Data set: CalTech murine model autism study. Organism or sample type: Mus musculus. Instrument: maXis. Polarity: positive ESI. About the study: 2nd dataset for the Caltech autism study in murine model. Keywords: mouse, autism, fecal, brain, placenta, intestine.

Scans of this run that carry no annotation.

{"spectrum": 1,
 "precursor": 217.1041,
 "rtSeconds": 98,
 "ions": [[74.9294, 6], [98.9777, 6], [114.9770, 11], [125.0229, 10], [143.9981, 7], [151.9307, 8], [171.9915, 10], [173.0768, 8], [176.9287, 8], [176.9780, 6], [183.0125, 11], [191.9890, 8], [194.9413, 7], [194.9930, 11], [195.0455, 10], [217.1042, 100]]}

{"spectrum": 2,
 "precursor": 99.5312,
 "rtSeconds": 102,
 "ions": [[87.0048, 22], [88.0065, 16], [88.0238, 10], [96.0096, 100]]}

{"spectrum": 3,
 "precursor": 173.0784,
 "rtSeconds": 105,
 "ions": [[84.9601, 10], [125.9879, 15], [131.0130, 6], [131.9979, 19], [134.1258, 4], [145.0015, 8], [149.9970, 10], [150.0178, 51], [167.0016, 12], [167.0594, 13], [173.0788, 100]]}

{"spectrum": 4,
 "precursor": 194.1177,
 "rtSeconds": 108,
 "ions": [[88.9984, 6], [97.0285, 6], [133.0834, 9], [135.0457, 28], [137.0596, 7], [141.0303, 8], [146.9739, 6], [148.9752, 11], [164.9810, 5], [165.0602, 3], [170.9400, 5], [170.9712, 6], [177.0939, 4], [183.9153, 5], [194.1193, 100]]}

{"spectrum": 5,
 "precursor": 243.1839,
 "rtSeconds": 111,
 "ions": [[85.0623, 4], [85.1017, 4], [95.0900, 4], [102.0761, 3], [102.0949, 8], [103.0961, 3], [116.9819, 4], [123.1182, 3], [135.8629, 4], [162.0746, 3], [170.9316, 4], [170.9614, 3], [180.1001, 3], [187.1246, 4], [193.1410, 29], [196.1291, 5], [202.1073, 18], [206.1500, 3], [214.9597, 4], [218.9678, 3], [221.0007, 3], [243.1825, 100]]}

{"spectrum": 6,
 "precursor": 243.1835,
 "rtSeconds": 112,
 "ions": [[84.0738, 2], [85.0626, 3], [102.0901, 14], [121.0667, 2], [123.1182, 4], [124.1215, 2], [126.0558, 3], [127.0405, 2], [130.9473, 2], [140.9961, 3], [173.9907, 2], [193.1412, 6], [201.9146, 2], [202.1123, 3], [203.1090, 2], [210.1316, 3], [214.1055, 2], [215.1488, 3], [236.1654, 3], [237.0107, 2], [241.0164, 2], [243.1836, 100]]}

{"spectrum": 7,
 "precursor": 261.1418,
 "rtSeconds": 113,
 "ions": [[84.0429, 37], [86.0962, 100], [132.1036, 41], [141.0377, 53], [142.0483, 71], [175.0776, 43], [186.9825, 29], [197.1223, 17], [205.0833, 31], [215.1377, 24], [218.0406, 32], [226.9977, 37], [227.0554, 31], [230.1067, 31], [235.1118, 36], [236.9916, 28], [244.1245, 32]]}

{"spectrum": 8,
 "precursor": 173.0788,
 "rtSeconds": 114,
 "ions": [[85.0561, 11], [122.0043, 6], [130.0601, 8], [131.9251, 8], [132.0064, 14], [140.0642, 4], [143.0087, 7], [146.9701, 3], [149.9417, 14], [150.0145, 7], [150.9754, 8], [152.9690, 12], [153.9583, 9], [167.0158, 8], [173.0803, 100]]}

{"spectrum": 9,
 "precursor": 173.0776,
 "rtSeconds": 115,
 "ions": [[84.9602, 9], [116.9299, 10], [121.9807, 7], [131.0043, 17], [131.9295, 13], [132.0041, 11], [132.9359, 6], [134.9437, 6], [143.9916, 7], [148.9811, 23], [149.9416, 16], [150.0147, 38], [162.0050, 7], [169.9455, 8], [173.0795, 100]]}

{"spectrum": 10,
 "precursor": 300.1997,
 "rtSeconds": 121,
 "ions": [[80.9917, 2], [84.0796, 1], [102.0916, 9], [115.0379, 2], [123.1163, 5], [143.0965, 3], [145.0483, 2], [159.0663, 3], [159.1046, 1], [193.0754, 2], [193.1391, 34], [194.1439, 3], [202.1062, 5], [216.1244, 10], [229.1090, 2], [230.1358, 2], [250.1528, 6], [250.7149, 2], [251.9402, 2], [256.8293, 2], [280.9152, 2], [300.2000, 100]]}

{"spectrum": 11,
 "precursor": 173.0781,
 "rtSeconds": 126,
 "ions": [[84.9614, 17], [88.0052, 10], [98.9858, 8], [104.0074, 13], [129.1093, 12], [132.0035, 27], [134.0375, 13], [145.1656, 14], [149.0496, 13], [149.9392, 8], [149.9574, 22], [150.0150, 48], [154.9651, 11], [155.9727, 11], [163.0504, 14], [167.0166, 14], [167.9743, 16], [173.0790, 100]]}

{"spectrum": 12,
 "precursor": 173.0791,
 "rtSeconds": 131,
 "ions": [[84.9601, 8], [104.0083, 8], [109.1025, 7], [119.0851, 5], [128.9541, 6], [131.0385, 8], [131.0622, 6], [131.9298, 16], [149.9440, 5], [150.0121, 49], [153.0117, 7], [153.9418, 6], [155.1002, 13], [167.0226, 8], [173.0783, 100]]}

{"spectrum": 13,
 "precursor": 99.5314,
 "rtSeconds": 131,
 "ions": [[78.9984, 22], [79.0202, 24], [87.0038, 100], [88.0247, 44], [89.0020, 25], [89.0206, 21], [90.9470, 19], [95.9845, 24], [96.0091, 63], [97.0102, 14], [97.0302, 40], [97.9869, 17]]}

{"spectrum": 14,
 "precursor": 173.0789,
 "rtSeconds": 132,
 "ions": [[104.0123, 7], [109.0988, 7], [128.9983, 14], [131.9299, 12], [132.0025, 8], [132.0271, 10], [149.9617, 12], [149.9813, 12], [150.0150, 40], [151.0105, 10], [151.9319, 6], [154.9653, 9], [155.1049, 9], [161.0670, 10], [162.0103, 6], [162.9737, 8], [173.0785, 100]]}

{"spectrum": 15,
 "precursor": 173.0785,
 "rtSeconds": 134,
 "ions": [[84.9599, 7], [103.0520, 6], [130.0615, 10], [131.0148, 9], [131.9984, 15], [133.9843, 9], [149.9410, 7], [150.0152, 45], [150.9370, 8], [159.8670, 6], [173.0808, 100]]}

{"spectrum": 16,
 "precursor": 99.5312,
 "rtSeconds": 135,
 "ions": [[77.9993, 26], [82.9974, 15], [87.0033, 100], [87.1048, 19], [88.0092, 16], [88.0250, 17], [88.9979, 7], [90.9457, 13], [96.0091, 16], [97.0276, 24]]}

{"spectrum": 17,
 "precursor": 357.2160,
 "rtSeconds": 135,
 "ions": [[81.0711, 5], [99.0494, 6], [107.0876, 4], [123.1175, 15], [143.0965, 8], [156.1040, 4], [159.0639, 8], [202.1050, 13], [216.1216, 21], [217.0397, 4], [217.1267, 12], [223.9626, 6], [242.1350, 4], [247.0051, 4], [250.1551, 47], [253.9493, 4], [263.1638, 10], [266.8935, 4], [271.1412, 6], [285.0609, 4], [324.2266, 4], [357.2154, 100]]}

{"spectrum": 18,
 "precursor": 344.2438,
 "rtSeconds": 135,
 "ions": [[84.0789, 17], [90.0923, 9], [115.0377, 18], [127.0984, 11], [130.0989, 7], [130.1220, 49], [163.0727, 8], [186.9849, 8], [204.0931, 11], [215.0210, 9], [229.1505, 7], [273.0655, 8], [274.9140, 9], [280.3209, 8], [285.1276, 11], [302.0626, 11], [307.9341, 8], [308.1860, 8], [312.9764, 12], [332.9836, 8], [342.2084, 10], [344.2478, 100]]}

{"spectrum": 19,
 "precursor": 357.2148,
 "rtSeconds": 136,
 "ions": [[113.9669, 12], [123.1158, 13], [141.9944, 12], [143.0953, 29], [145.0491, 10], [156.0811, 12], [193.0685, 11], [205.9962, 12], [216.1234, 19], [231.1481, 12], [250.1508, 100], [260.0297, 11], [265.2607, 10], [268.9424, 14], [273.8932, 13], [275.0521, 12], [297.9637, 11], [308.9746, 11], [312.9868, 14], [314.9367, 14], [355.2440, 38], [357.2183, 52]]}

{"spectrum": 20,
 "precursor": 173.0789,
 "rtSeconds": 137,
 "ions": [[84.9545, 7], [129.0217, 4], [131.0093, 5], [131.0298, 8], [131.9280, 14], [150.0150, 38], [153.9868, 8], [173.0783, 100]]}

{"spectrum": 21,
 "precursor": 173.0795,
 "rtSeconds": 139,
 "ions": [[83.0854, 7], [127.0778, 10], [131.9316, 7], [131.9517, 11], [132.0006, 8], [149.0013, 10], [149.9384, 8], [150.0157, 16], [159.0354, 14], [173.0767, 100]]}

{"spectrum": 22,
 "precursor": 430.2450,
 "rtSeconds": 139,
 "ions": [[123.1170, 33], [194.9549, 10], [216.1278, 36], [235.1194, 9], [272.9458, 9], [282.1328, 15], [288.8888, 11], [293.9950, 10], [294.9600, 14], [298.2073, 11], [298.8753, 8], [318.9377, 10], [332.0433, 14], [338.8622, 8], [351.1852, 13], [356.2278, 8], [371.2072, 8], [380.9560, 9], [389.1539, 10], [405.9835, 9], [428.2376, 14], [430.2469, 100]]}

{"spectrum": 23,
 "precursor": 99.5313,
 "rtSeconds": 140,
 "ions": [[87.0045, 47], [96.0094, 100]]}

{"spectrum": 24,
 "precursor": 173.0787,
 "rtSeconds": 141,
 "ions": [[90.9040, 6], [105.0722, 6], [129.0222, 13], [131.9280, 21], [132.0084, 7], [149.9406, 17], [150.0123, 38], [167.9596, 11], [173.0800, 100]]}

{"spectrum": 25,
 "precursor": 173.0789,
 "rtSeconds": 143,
 "ions": [[80.9903, 4], [88.0155, 3], [104.0062, 5], [122.0187, 7], [123.0247, 5], [127.1115, 5], [131.9304, 11], [132.0051, 5], [149.0213, 4], [149.0619, 7], [149.9379, 13], [150.0111, 21], [152.0411, 7], [170.0622, 7], [173.0787, 100]]}

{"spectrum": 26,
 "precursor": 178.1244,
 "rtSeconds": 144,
 "ions": [[84.9599, 11], [101.0033, 3], [102.9478, 5], [117.9567, 6], [119.0489, 12], [122.0552, 3], [131.0044, 8], [134.9521, 8], [141.9668, 8], [149.0086, 7], [151.9183, 4], [153.9277, 4], [166.0698, 13], [176.0303, 8], [178.1230, 100]]}

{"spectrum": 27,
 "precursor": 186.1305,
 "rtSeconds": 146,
 "ions": [[80.0623, 19], [81.0705, 14], [84.0842, 80], [99.0588, 16], [113.9633, 23], [117.9800, 13], [119.0767, 15], [127.0773, 13], [127.0968, 18], [136.0452, 16], [137.1162, 27], [139.0600, 19], [142.0875, 81], [145.1031, 22], [154.0358, 17], [156.0624, 17], [156.0989, 14], [159.1092, 14], [163.1150, 100], [166.1400, 23], [166.9792, 15], [186.1299, 29]]}

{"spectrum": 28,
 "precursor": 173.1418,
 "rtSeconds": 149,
 "ions": [[84.0825, 100], [90.9016, 17], [94.0747, 41], [112.1241, 15], [116.9678, 9], [117.0789, 39], [122.0219, 27], [126.0829, 11], [130.0522, 9], [130.0865, 64], [131.0247, 19], [132.0017, 21], [133.9246, 15], [141.0033, 18], [144.1614, 18], [149.9213, 12], [149.9442, 18], [150.0149, 62], [156.0995, 13], [161.0557, 21], [167.9544, 12], [170.0656, 19]]}

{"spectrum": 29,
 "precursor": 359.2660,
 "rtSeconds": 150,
 "ions": [[107.0842, 5], [116.0700, 12], [128.0697, 11], [136.9339, 6], [142.0820, 6], [144.1051, 8], [158.0695, 5], [186.0748, 5], [195.0978, 6], [207.0483, 9], [237.0126, 9], [238.2119, 6], [260.9270, 5], [292.9245, 6], [300.2195, 5], [315.2712, 5], [322.9736, 6], [329.9371, 7], [333.6792, 7], [342.2342, 6], [357.1919, 10], [359.2662, 100]]}

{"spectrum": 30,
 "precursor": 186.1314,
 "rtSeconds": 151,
 "ions": [[79.0552, 12], [84.0820, 23], [99.0897, 11], [125.0306, 13], [130.0882, 9], [140.9991, 9], [144.1149, 12], [145.1040, 33], [146.1097, 13], [151.0780, 10], [156.0995, 19], [161.0994, 9], [162.1038, 25], [163.0426, 10], [163.0690, 14], [163.1147, 100], [163.9417, 9], [164.1126, 13], [169.9869, 16], [181.1241, 23], [182.1286, 13], [186.1288, 60]]}
